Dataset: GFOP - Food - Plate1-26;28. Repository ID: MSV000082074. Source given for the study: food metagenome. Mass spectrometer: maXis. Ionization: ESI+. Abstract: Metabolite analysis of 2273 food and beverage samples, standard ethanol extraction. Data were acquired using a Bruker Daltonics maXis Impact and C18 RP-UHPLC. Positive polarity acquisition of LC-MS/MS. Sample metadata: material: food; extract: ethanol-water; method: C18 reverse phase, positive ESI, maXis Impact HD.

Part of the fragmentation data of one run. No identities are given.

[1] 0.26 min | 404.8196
mass/charge,I(rel)
90.9788,6
158.9651,7
164.9218,87
186.9126,15
204.9232,7
232.9092,6
306.8524,100
308.8513,6
328.8450,34
346.8543,13
374.8379,4

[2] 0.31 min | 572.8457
mass/charge,I(rel)
90.9784,11
158.9640,11
164.9210,53
232.9085,100
254.8997,41
300.8963,66
306.8527,7
322.8871,30
368.8828,15
374.8399,6
396.8288,8
442.8271,9
510.8138,6
538.7638,7

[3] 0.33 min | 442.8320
mass/charge,I(rel)
164.9219,100
186.9120,16
204.9225,6
288.8615,5
306.8526,88
308.8432,7
328.8442,22
346.8585,8

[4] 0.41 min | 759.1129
mass/charge,I(rel)
121.0661,30
122.0685,5
138.0922,16
622.0285,100
623.0308,17

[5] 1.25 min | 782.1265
mass/charge,I(rel)
144.0818,100
145.0825,15
161.1084,29
622.0294,27
623.0235,5

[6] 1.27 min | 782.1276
mass/charge,I(rel)
144.0814,100
145.0852,14
161.1077,23
622.0289,19

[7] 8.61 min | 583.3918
mass/charge,I(rel)
558.0163,5
583.3904,100

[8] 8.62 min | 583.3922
mass/charge,I(rel)
583.3345,4
583.3940,100

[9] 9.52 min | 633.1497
mass/charge,I(rel)
223.0619,4
225.0472,3
285.0104,6
286.0085,2
299.0591,3
300.0638,2
301.0556,3
355.0759,2
356.0727,6
357.0680,11
358.0688,3
504.4303,3
633.1498,100

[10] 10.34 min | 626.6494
mass/charge,I(rel)
190.9025,16
331.9554,5
415.9699,6
476.9935,6
477.9971,7
478.9978,5
541.0100,14
542.0066,7
559.0201,10
622.0307,8
623.0322,100
624.0309,69
625.0377,9

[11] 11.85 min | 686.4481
mass/charge,I(rel)
80.9482,4
158.9676,6
216.9252,5
226.9562,5
616.5910,5
686.4465,100

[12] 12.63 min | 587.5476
mass/charge,I(rel)
90.9781,7
158.9633,5
226.9522,6
585.5164,5
587.5486,100
